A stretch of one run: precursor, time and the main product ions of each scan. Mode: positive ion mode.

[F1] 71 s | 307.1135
77.0394 [100%]
93.0556 [44%]
91.0552 [27%]
124.0050 [23%]
119.0614 [22%]
92.0478 [12%]
120.0411 [9%]
142.0124 [6%]
79.0565 [5%]

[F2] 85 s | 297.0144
81.0588 [100%]
58.0576 [67%]
91.0420 [52%]
100.0040 [39%]
205.0487 [23%]
68.0025 [19%]
53.0312 [18%]
130.0472 [5%]

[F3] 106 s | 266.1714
140.0467 [100%]
51.0205 [31%]
80.0465 [26%]
52.9388 [20%]
185.2319 [18%]
53.0376 [16%]
208.0634 [14%]
183.0954 [14%]
139.0564 [6%]
77.0420 [6%]
78.0414 [3%]

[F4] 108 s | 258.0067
108.9828 [100%]
74.0149 [71%]
110.9805 [43%]
75.0189 [28%]
144.9597 [16%]
146.9577 [10%]
145.9592 [6%]
76.0251 [6%]
109.9884 [5%]
84.9804 [4%]
67.0511 [3%]

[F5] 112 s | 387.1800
105.0584 [100%]
77.0299 [60%]
79.0456 [39%]
103.0423 [25%]
91.0432 [10%]
106.0608 [6%]
80.0469 [3%]
51.0184 [3%]

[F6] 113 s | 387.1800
105.0583 [100%]
77.0303 [43%]
79.0453 [38%]
103.0436 [22%]
91.0445 [11%]
106.0628 [6%]
78.0317 [5%]
65.0330 [5%]
51.0165 [4%]
80.0487 [3%]
93.0591 [3%]

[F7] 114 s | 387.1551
105.0579 [100%]
77.0302 [48%]
79.0445 [41%]
103.0424 [16%]
91.0461 [9%]
106.0610 [7%]
55.0112 [6%]
51.0164 [5%]
93.0612 [5%]
119.0737 [4%]
78.0339 [4%]
71.0408 [4%]
69.0629 [3%]
159.0681 [3%]

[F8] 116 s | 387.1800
105.0588 [100%]
77.0299 [53%]
79.0456 [45%]
103.0436 [23%]
91.0436 [13%]
106.0610 [11%]
93.0592 [6%]
51.0163 [4%]
78.0329 [4%]
69.0251 [3%]
80.0470 [3%]

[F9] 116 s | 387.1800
105.0587 [100%]
77.0301 [64%]
79.0457 [54%]
103.0430 [22%]
106.0621 [8%]
91.0462 [5%]
93.0590 [5%]
78.0328 [5%]
80.0479 [4%]
69.0237 [4%]

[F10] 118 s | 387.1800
105.0581 [100%]
77.0297 [61%]
79.0450 [58%]
106.0602 [11%]
103.0419 [10%]
91.0441 [7%]
104.0461 [5%]
51.0179 [4%]

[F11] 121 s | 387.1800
105.0587 [100%]
79.0449 [47%]
77.0294 [43%]
103.0421 [21%]
106.0601 [11%]
91.0447 [7%]
80.0496 [3%]

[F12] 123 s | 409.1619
65.0314 [100%]
55.0477 [63%]
91.0462 [62%]
77.0295 [45%]
65.0537 [6%]

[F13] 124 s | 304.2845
56.0429 [100%]
88.0632 [64%]
57.0623 [62%]
58.0575 [29%]
53.0293 [17%]
54.0334 [15%]
82.0612 [12%]
69.0608 [9%]
74.0509 [9%]
151.0815 [8%]
55.0495 [8%]
144.0403 [5%]

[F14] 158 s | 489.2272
105.0594 [100%]
79.0464 [14%]
77.0304 [11%]
106.0618 [8%]
103.0434 [8%]
91.0452 [6%]
119.0359 [5%]

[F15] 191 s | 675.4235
106.0728 [100%]
121.0641 [98%]
91.0519 [80%]
119.0822 [50%]
413.1899 [43%]
163.0712 [43%]
297.9817 [37%]
69.0329 [32%]
105.0712 [31%]
361.1398 [27%]
93.0678 [20%]
391.1343 [18%]
98.0695 [4%]
55.0191 [4%]

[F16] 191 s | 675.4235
91.0524 [100%]
121.0684 [84%]
87.0427 [83%]
85.0252 [56%]
105.0681 [53%]
141.0862 [37%]
331.1699 [21%]
111.0469 [7%]
675.4139 [4%]

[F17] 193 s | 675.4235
105.0679 [100%]
93.0688 [58%]
211.0918 [25%]
83.0477 [24%]
108.0484 [22%]

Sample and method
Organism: Antarctic bacteria
MS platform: Agilent QTOF
Sample: medium: ES
Title: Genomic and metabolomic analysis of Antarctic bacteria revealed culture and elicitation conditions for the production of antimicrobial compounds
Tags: Metabolome, Antarctic, Bacteria
